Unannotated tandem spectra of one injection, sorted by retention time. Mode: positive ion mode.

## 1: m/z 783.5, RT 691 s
(109.1 29) (123.1 29) (125.2 18) (137.1 74) (139.1 28) (149.2 26) (151.1 20) (153.1 20) (179.2 36) (263.2 100) (331.2 36) (407.2 20) (721.4 21) (783.4 27)

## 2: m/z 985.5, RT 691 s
(905.5 5) (923.5 100) (941.5 14) (967.5 5) (985.5 86)

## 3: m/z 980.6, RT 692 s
(109.1 8) (123.2 9) (127.1 12) (137.1 27) (139.1 10) (151.1 4) (179.2 13) (245.2 7) (263.2 100) (331.2 29) (361.2 5) (918.6 39) (923.5 65) (980.6 98)

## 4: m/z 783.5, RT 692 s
(99.1 19) (109.1 30) (123.2 31) (137.1 74) (139.1 26) (149.2 24) (151.1 21) (153.1 21) (179.2 31) (263.2 100) (331.2 32) (407.2 19) (721.5 23) (783.4 27)

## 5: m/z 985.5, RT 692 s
(905.5 6) (923.5 100) (941.5 13) (967.5 5) (985.5 92)

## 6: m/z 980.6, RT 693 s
(71.1 5) (109.1 8) (123.2 11) (137.1 19) (139.1 7) (179.2 14) (245.2 5) (263.2 100) (331.2 38) (351.2 5) (375.2 6) (918.6 40) (923.5 58) (980.6 85)

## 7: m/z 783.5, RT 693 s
(99.1 18) (109.1 28) (123.2 28) (137.1 73) (139.1 26) (149.2 24) (151.1 20) (153.1 20) (179.2 35) (263.2 100) (331.2 31) (407.2 21) (721.4 22) (783.4 27)

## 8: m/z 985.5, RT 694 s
(905.5 5) (923.5 100) (941.5 13) (967.5 5) (985.5 88)

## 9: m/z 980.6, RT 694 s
(109.1 11) (123.1 9) (127.1 11) (137.1 26) (139.1 8) (179.2 13) (247.2 8) (263.2 100) (331.2 39) (363.2 6) (918.6 43) (923.5 61) (980.6 86)

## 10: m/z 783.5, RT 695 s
(109.1 24) (123.2 29) (137.1 69) (139.1 27) (149.2 18) (151.1 17) (153.1 16) (179.2 33) (263.2 100) (331.2 34) (363.2 15) (407.2 21) (721.4 20) (783.4 21)

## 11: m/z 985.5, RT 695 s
(905.5 5) (923.5 100) (941.5 12) (967.5 5) (985.5 81)

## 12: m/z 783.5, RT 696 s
(99.1 18) (109.1 28) (123.1 32) (137.1 74) (139.1 28) (149.2 25) (151.1 17) (153.1 22) (179.2 34) (263.2 100) (331.2 36) (407.2 19) (721.4 21) (783.4 24)

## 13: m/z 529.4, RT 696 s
(84.1 33) (97.2 10) (98.1 67) (115.2 80) (130.1 63) (144.1 73) (161.1 100) (187.1 10) (313.2 63) (323.3 11) (331.2 23) (341.3 92) (359.3 36) (529.4 77)

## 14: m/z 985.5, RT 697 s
(905.5 5) (923.5 100) (941.5 13) (967.5 4) (985.5 82)

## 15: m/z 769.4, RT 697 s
(109.1 29) (113.1 36) (123.1 25) (137.1 100) (149.2 26) (153.1 40) (179.2 40) (263.2 48) (331.2 36) (395.3 21) (439.2 25) (457.3 50) (489.3 43) (675.4 24)

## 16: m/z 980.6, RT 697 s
(109.2 6) (123.1 10) (127.1 12) (137.1 21) (139.1 9) (179.2 11) (235.2 5) (247.2 7) (263.2 100) (331.2 41) (375.2 5) (918.6 40) (923.5 63) (980.6 85)

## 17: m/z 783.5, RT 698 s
(109.1 26) (123.1 28) (137.1 67) (139.1 25) (149.2 21) (153.1 18) (179.2 29) (263.2 100) (331.2 37) (363.2 18) (407.2 25) (625.4 16) (721.4 22) (783.5 22)

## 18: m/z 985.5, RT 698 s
(905.5 4) (923.5 100) (924.5 52) (941.5 13) (985.5 76)

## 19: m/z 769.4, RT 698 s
(109.1 29) (113.1 43) (123.1 32) (137.1 100) (149.2 25) (153.1 45) (179.2 37) (189.1 24) (263.2 40) (331.2 38) (439.2 29) (457.3 53) (489.3 47) (675.4 23)

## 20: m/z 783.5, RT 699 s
(109.1 25) (123.1 25) (137.1 64) (139.1 22) (149.2 19) (153.1 18) (179.2 26) (263.2 100) (331.2 39) (363.2 20) (407.2 27) (625.4 19) (721.4 26) (783.4 25)

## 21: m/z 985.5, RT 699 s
(905.5 5) (923.5 100) (924.5 51) (941.5 12) (985.5 74)

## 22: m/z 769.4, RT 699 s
(109.1 25) (113.1 44) (123.1 31) (137.1 100) (149.2 28) (153.1 37) (179.2 40) (263.2 50) (331.2 34) (395.3 22) (439.2 24) (457.3 45) (489.3 41) (675.4 22)

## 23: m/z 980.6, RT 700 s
(123.2 8) (127.1 12) (137.1 19) (139.1 8) (179.2 11) (235.2 5) (247.2 5) (263.2 100) (331.2 39) (375.2 5) (593.3 6) (918.6 37) (923.5 71) (980.6 81)

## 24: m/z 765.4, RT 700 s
(109.1 16) (123.2 24) (125.2 15) (137.1 52) (139.1 16) (149.2 25) (179.2 29) (263.2 100) (331.2 30) (343.2 20) (375.2 12) (439.2 31) (471.3 24) (765.4 18)

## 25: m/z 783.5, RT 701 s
(109.1 24) (123.2 26) (137.1 67) (139.1 23) (149.2 20) (153.1 17) (179.2 28) (263.2 100) (331.2 38) (363.2 20) (407.2 26) (625.4 19) (721.4 25) (783.4 25)

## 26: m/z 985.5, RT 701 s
(905.5 4) (923.5 100) (924.5 50) (941.5 12) (967.5 4) (985.5 76)

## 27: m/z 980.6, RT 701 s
(123.1 7) (127.1 11) (137.1 17) (139.1 9) (179.2 11) (245.2 6) (263.2 100) (331.2 39) (363.2 6) (375.2 6) (918.6 39) (923.5 72) (941.5 10) (980.6 85)

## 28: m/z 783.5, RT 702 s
(109.1 27) (123.1 30) (137.1 69) (139.1 26) (149.2 23) (151.1 18) (153.1 19) (179.2 30) (263.2 100) (331.2 37) (363.2 16) (407.2 22) (721.4 22) (783.4 23)

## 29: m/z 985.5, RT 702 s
(905.5 5) (923.5 100) (941.5 13) (967.5 5) (985.5 85)

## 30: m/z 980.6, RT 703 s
(123.1 8) (127.1 15) (137.1 21) (139.1 8) (179.2 11) (245.2 8) (263.2 100) (279.2 7) (313.2 5) (331.2 38) (375.2 6) (918.6 40) (923.5 68) (980.6 93)

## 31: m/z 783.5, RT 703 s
(99.1 18) (109.1 25) (123.1 29) (137.1 71) (139.1 22) (149.2 23) (151.1 17) (153.1 21) (179.2 32) (263.2 100) (331.2 36) (407.2 21) (721.4 21) (783.4 25)

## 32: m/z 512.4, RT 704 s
(81.2 5) (105.1 5) (119.2 2) (133.2 2) (156.1 52) (170.1 3) (183.2 6) (196.2 35) (208.2 5) (210.2 19) (306.2 4) (512.4 100)

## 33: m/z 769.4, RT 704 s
(99.1 11) (109.1 25) (123.1 21) (125.2 14) (137.1 54) (139.1 20) (149.2 18) (153.1 22) (179.2 25) (263.2 100) (331.2 30) (363.2 11) (407.2 25) (769.4 28)

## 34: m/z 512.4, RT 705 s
(81.2 5) (93.2 4) (105.1 5) (133.2 3) (156.1 54) (168.1 4) (170.1 3) (182.1 7) (196.2 34) (208.2 7) (210.2 21) (306.2 3) (494.3 4) (512.4 100)

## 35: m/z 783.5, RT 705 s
(99.1 16) (109.1 26) (123.1 24) (137.1 59) (139.1 23) (149.2 20) (153.1 15) (179.2 28) (263.2 100) (331.2 30) (407.2 20) (625.4 17) (721.4 23) (783.4 24)

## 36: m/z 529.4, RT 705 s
(84.1 30) (98.1 21) (115.2 21) (130.1 100) (147.1 24) (181.2 7) (198.2 6) (310.2 8) (313.2 22) (327.2 34) (341.3 32) (345.3 12) (359.3 16) (529.4 32)

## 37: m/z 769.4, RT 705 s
(109.1 29) (123.1 28) (125.2 15) (137.1 51) (139.1 15) (149.2 23) (153.1 24) (179.2 25) (263.2 100) (331.2 28) (363.2 14) (375.2 14) (407.2 30) (769.4 31)

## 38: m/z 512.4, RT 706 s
(81.2 4) (91.1 4) (105.1 5) (119.2 3) (133.2 3) (156.1 55) (168.1 4) (182.1 6) (196.2 36) (208.2 7) (210.2 24) (306.2 3) (494.3 3) (512.4 100)

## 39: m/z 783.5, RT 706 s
(109.1 21) (123.1 25) (137.1 62) (139.1 20) (149.2 20) (151.1 15) (179.2 25) (263.2 100) (331.2 35) (363.2 16) (407.2 23) (439.2 17) (721.4 22) (783.4 23)

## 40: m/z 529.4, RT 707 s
(83.2 4) (84.1 24) (101.2 10) (130.1 100) (147.1 24) (161.1 4) (198.2 5) (313.2 9) (327.2 30) (341.3 21) (345.3 14) (359.3 8) (529.4 22)

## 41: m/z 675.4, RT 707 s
(107.2 13) (111.2 19) (121.2 13) (123.1 37) (137.1 73) (151.1 35) (169.1 14) (179.2 13) (189.1 33) (235.2 47) (245.2 16) (263.2 28) (281.2 100) (331.2 64)

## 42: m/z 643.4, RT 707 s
(107.2 18) (111.2 20) (123.1 40) (137.1 74) (149.2 14) (151.1 35) (169.1 15) (179.2 11) (189.1 57) (235.2 45) (245.2 17) (263.2 36) (281.2 100) (331.2 41)

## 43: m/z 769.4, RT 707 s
(109.1 26) (123.1 20) (137.1 40) (139.1 20) (149.2 18) (151.1 16) (153.1 24) (179.2 20) (245.2 15) (263.2 100) (281.2 29) (331.2 29) (407.2 28) (769.4 27)

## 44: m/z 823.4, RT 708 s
(761.4 100) (762.4 43) (779.5 12) (823.4 32)

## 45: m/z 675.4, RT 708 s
(111.2 18) (123.1 32) (137.1 62) (151.1 33) (169.1 13) (189.1 29) (235.2 46) (245.2 14) (263.2 29) (281.2 100) (282.2 16) (331.2 68) (363.2 12) (515.3 13)

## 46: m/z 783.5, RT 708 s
(109.1 23) (123.1 28) (137.1 57) (139.1 22) (149.2 22) (151.1 20) (179.2 30) (263.2 100) (331.2 40) (363.2 19) (407.2 28) (439.2 29) (721.4 24) (783.4 23)

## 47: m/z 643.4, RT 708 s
(107.2 15) (111.2 22) (121.2 12) (123.1 35) (137.1 69) (149.2 11) (151.1 33) (169.1 14) (189.1 56) (235.2 44) (245.2 14) (263.2 35) (281.2 100) (331.2 43)

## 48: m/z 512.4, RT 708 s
(81.2 5) (91.1 5) (105.1 5) (129.1 2) (133.2 3) (156.1 54) (168.1 4) (170.1 3) (182.1 6) (196.2 36) (208.2 8) (210.2 22) (306.2 3) (512.4 100)

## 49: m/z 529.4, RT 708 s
(83.2 6) (84.1 26) (101.2 11) (130.1 100) (147.1 27) (163.2 5) (181.2 5) (299.2 5) (313.2 10) (327.2 25) (341.3 25) (529.4 21)

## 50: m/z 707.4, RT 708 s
(107.2 14) (109.1 14) (111.2 23) (121.2 13) (123.1 36) (137.1 13) (151.1 25) (169.1 14) (179.2 17) (245.2 18) (263.2 40) (281.2 100) (331.2 27) (363.2 14)

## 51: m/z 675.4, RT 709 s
(111.2 21) (123.2 36) (137.1 71) (151.1 36) (169.1 15) (179.2 14) (189.1 32) (235.2 48) (245.2 17) (263.2 32) (281.2 100) (282.2 17) (331.2 70) (332.2 15)

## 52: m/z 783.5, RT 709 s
(109.1 21) (123.1 30) (137.1 57) (139.1 22) (149.2 20) (151.1 19) (179.2 29) (263.2 100) (331.2 39) (363.2 18) (407.2 27) (439.2 29) (721.5 23) (783.5 24)

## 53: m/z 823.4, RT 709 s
(761.4 100) (762.4 42) (779.5 11) (823.4 35)

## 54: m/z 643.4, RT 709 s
(107.2 14) (111.2 19) (121.2 12) (123.2 37) (137.1 67) (149.2 11) (151.1 32) (169.1 12) (189.1 55) (235.2 40) (245.2 14) (263.2 33) (281.2 100) (331.2 42)

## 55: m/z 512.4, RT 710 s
(81.2 3) (93.2 3) (105.1 4) (119.2 2) (133.2 3) (145.2 2) (156.1 45) (182.1 5) (196.2 30) (210.2 21) (306.2 3) (494.3 3) (512.4 100)

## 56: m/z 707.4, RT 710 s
(107.2 16) (109.1 15) (111.2 20) (123.2 36) (137.1 13) (151.1 25) (169.1 16) (179.2 17) (245.2 17) (263.2 38) (281.2 100) (331.2 25) (363.2 14) (395.3 13)

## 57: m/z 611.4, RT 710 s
(107.2 16) (111.2 22) (123.2 45) (125.1 14) (137.1 100) (145.2 11) (151.1 35) (169.1 13) (203.2 11) (235.2 57) (263.2 28) (281.2 77) (331.2 9) (461.3 10)

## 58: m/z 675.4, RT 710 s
(111.2 19) (123.2 34) (137.1 66) (151.1 34) (169.1 14) (189.1 30) (235.2 47) (245.2 15) (263.2 30) (281.2 100) (282.2 17) (331.2 71) (332.2 15) (515.3 13)

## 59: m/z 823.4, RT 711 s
(761.4 100) (762.4 42) (779.5 11) (823.4 36)

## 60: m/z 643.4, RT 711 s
(107.2 13) (111.2 18) (121.2 12) (123.1 32) (137.1 61) (149.2 10) (151.1 30) (169.1 11) (189.1 53) (235.2 41) (245.2 14) (263.2 33) (281.2 100) (331.2 40)

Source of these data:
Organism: Streptomyces sp.
Sample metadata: time: 12 days; medium: R5A; material: culture supernatant and cell pellet extract; strain: SCSIO 001680 (strain 63); method: positive mode LC-MS/MS
Data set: Streptomyces sp. SCSIO 001680 associated with nudibranch
